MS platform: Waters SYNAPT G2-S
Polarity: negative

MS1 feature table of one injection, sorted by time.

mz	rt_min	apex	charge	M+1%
142.124	4.63	4.6e3	-	-
505.095	4.63	4.3e3	1	27
535.235	4.63	2.5e3	-	-
329.065	4.63	2.4e3	-	-
431.190	4.63	2.2e3	1	25
286.038	4.63	1.7e3	-	-
411.188	4.63	1.4e3	-	-
267.123	4.63	1.3e3	-	-
345.154	4.63	9.2e2	-	-
336.991	4.63	7.4e2	-	-
603.059	4.63	7.2e2	-	-
348.951	4.63	6.8e2	-	-
510.145	4.63	6.5e2	-	-
368.031	4.63	6.3e2	-	-
419.992	4.63	5.7e2	-	-
299.019	4.63	5.4e2	-	-
346.952	4.63	5.3e2	-	-
435.220	4.64	4.9e3	1	27
542.106	4.64	1.9e3	1	22
316.070	4.64	1.3e3	-	-
254.100	4.64	1.3e3	-	-
421.158	4.64	5.9e2	-	-
285.075	4.64	5.4e2	-	-
204.067	4.64	4.6e2	-	-
308.057	4.64	4.6e2	-	-
313.164	4.64	4.3e2	-	-
395.162	4.66	4.1e3	1	17
153.020	4.66	1.0e3	-	-
397.150	4.66	6.7e2	-	-
533.185	4.66	6.1e2	-	-
295.129	4.66	5.8e2	-	-
367.011	4.66	5.5e2	-	-
379.139	4.66	5.3e2	-	-
254.139	4.68	4.9e3	1	12
465.195	4.68	2.3e3	1	27
365.032	4.68	1.3e3	1	29
509.036	4.68	9.8e2	-	-
359.170	4.68	7.5e2	-	-
374.087	4.68	5.9e2	-	-
461.200	4.68	5.5e2	-	-
405.210	4.68	5.5e2	-	-
334.133	4.68	5.2e2	-	-
433.205	4.70	1.8e3	-	-
285.170	4.70	1.7e3	-	-
337.016	4.70	7.1e2	-	-
179.071	4.70	6.1e2	-	-
695.173	4.70	4.8e2	-	-
419.096	4.71	3.0e3	1	21
165.092	4.71	6.8e2	-	-
263.128	4.73	7.1e3	1	19
563.172	4.73	3.8e3	1	38
219.139	4.73	1.8e3	-	-
475.085	4.73	1.7e3	1	33
383.076	4.73	8.1e2	-	-
331.115	4.73	7.4e2	-	-
245.139	4.73	4.3e2	-	-
514.230	4.75	3.2e3	1	31
243.102	4.75	2.7e3	1	19
389.143	4.75	2.4e3	1	20
282.134	4.75	2.2e3	1	13
199.097	4.75	1.8e3	1	14
247.058	4.75	1.4e3	-	-
184.098	4.75	1.4e3	-	-
217.123	4.75	1.1e3	-	-
137.097	4.75	1.1e3	-	-
612.196	4.75	8.5e2	-	-
381.062	4.75	7.7e2	-	-
201.113	4.75	7.5e2	-	-
329.098	4.75	6.4e2	-	-
357.003	4.75	6.3e2	-	-
259.097	4.75	4.5e2	-	-
361.148	4.76	7.1e3	1	18
387.200	4.76	5.6e3	1	18
268.037	4.76	2.6e3	-	-
238.109	4.76	1.1e3	-	-
366.015	4.76	5.5e2	-	-
213.113	4.76	5.0e2	-	-
449.104	4.76	4.9e2	-	-
244.154	4.76	4.9e2	-	-
289.165	4.76	4.5e2	-	-
198.113	4.79	3.0e3	-	-
363.164	4.79	2.6e3	-	-
383.169	4.79	2.4e3	-	-
375.162	4.79	9.2e2	-	-
525.266	4.79	6.1e2	-	-
481.096	4.79	5.2e2	-	-
251.129	4.79	4.3e2	-	-
265.143	4.81	1.4e3	-	-
431.225	4.81	5.3e2	-	-
857.174	4.81	4.7e2	1	42
972.422	4.81	4.7e2	1	55
211.043	4.83	3.8e3	-	-
447.126	4.83	2.0e3	-	-
405.174	4.83	1.1e3	-	-
303.217	4.83	6.0e2	-	-
463.178	4.83	5.4e2	-	-
130.966	4.83	4.2e2	-	-
283.060	4.84	5.8e3	-	-
385.184	4.84	4.0e3	1	20
361.185	4.84	2.2e3	1	29
343.085	4.84	1.2e3	-	-
271.154	4.84	8.2e2	-	-
316.121	4.84	8.0e2	-	-
291.090	4.84	7.0e2	-	-
200.129	4.84	6.6e2	-	-
253.143	4.84	5.7e2	-	-
260.873	4.84	5.7e2	-	-
347.169	4.86	5.1e3	1	20
377.194	4.86	4.8e3	1	22
473.143	4.86	9.0e2	1	37
336.010	4.86	7.8e2	-	-
240.042	4.86	7.0e2	-	-
459.091	4.86	5.5e2	-	-
339.034	4.86	4.7e2	-	-
488.156	4.88	7.6e3	1	24
186.113	4.88	5.8e3	-	-
359.115	4.88	2.6e3	-	-
586.122	4.88	1.2e3	1	25
306.061	4.88	8.8e2	-	-
267.159	4.88	7.9e2	-	-
608.104	4.88	7.2e2	-	-
335.124	4.88	6.0e2	-	-
321.154	4.90	1.8e3	1	19
284.149	4.90	1.1e3	-	-
210.076	4.90	1.1e3	-	-
431.190	4.90	9.7e2	-	-
384.020	4.90	8.5e2	-	-
212.046	4.90	7.3e2	-	-
421.112	4.90	6.9e2	1	39
648.294	4.90	4.6e2	-	-
284.063	4.91	1.2e3	-	-
242.139	4.91	1.2e3	-	-
257.175	4.91	9.4e2	-	-
347.205	4.91	7.8e2	-	-
474.121	4.91	7.6e2	-	-
791.420	4.91	7.3e2	-	-
301.145	4.91	6.3e2	-	-
403.194	4.91	5.6e2	-	-
315.101	4.91	5.4e2	-	-
531.086	4.91	5.0e2	-	-
769.355	4.93	6.8e3	-	-
515.113	4.93	1.5e3	-	-
471.153	4.93	1.4e3	1	37
509.104	4.93	1.4e3	-	-
524.060	4.93	1.3e3	-	-
395.167	4.93	1.2e3	-	-
473.109	4.93	1.2e3	-	-
391.194	4.93	1.1e3	-	-
419.190	4.93	1.1e3	-	-
179.056	4.93	1.0e3	-	-
553.152	4.93	8.6e2	-	-
503.142	4.93	8.5e2	-	-
555.105	4.93	8.4e2	-	-
393.156	4.93	7.7e2	-	-
119.035	4.93	7.7e2	-	-
431.142	4.93	5.8e2	-	-
472.099	4.93	5.7e2	-	-
372.145	4.93	5.7e2	1	41
364.142	4.93	5.4e2	-	-
629.047	4.93	5.0e2	-	-
346.131	4.93	5.0e2	-	-
290.105	4.93	4.8e2	-	-
244.997	4.93	4.4e2	-	-
376.162	4.93	4.3e2	-	-
381.099	4.95	3.0e3	-	-
323.159	4.95	2.0e3	-	-
411.159	4.95	1.5e3	-	-
439.159	4.95	1.3e3	-	-
229.017	4.95	9.3e2	-	-
362.162	4.95	5.6e2	-	-
405.210	4.95	5.6e2	-	-
613.077	4.95	5.5e2	-	-
403.157	4.95	4.9e2	-	-
456.154	4.98	4.9e3	1	23
219.139	4.98	1.2e3	-	-
201.113	4.98	6.2e2	-	-
273.169	4.99	1.6e3	-	-
429.211	4.99	1.5e3	1	32
204.066	4.99	8.0e2	-	-
285.040	4.99	7.5e2	-	-
509.036	4.99	5.8e2	-	-
483.052	4.99	5.7e2	-	-
289.164	4.99	5.4e2	-	-
247.061	4.99	5.3e2	-	-
399.164	4.99	4.7e2	-	-
229.143	4.99	4.5e2	-	-
199.134	4.99	4.4e2	-	-
361.148	5.01	5.9e3	1	29
243.123	5.01	4.4e3	1	15
461.069	5.01	2.7e3	-	-
383.042	5.01	2.4e3	-	-
444.185	5.01	1.8e3	-	-
288.126	5.01	1.2e3	-	-
261.007	5.01	6.6e2	-	-
415.196	5.01	5.4e2	-	-
382.102	5.01	5.3e2	-	-
363.071	5.01	4.9e2	-	-
265.106	5.01	4.9e2	-	-
351.134	5.01	4.5e2	-	-
397.149	5.01	4.3e2	-	-
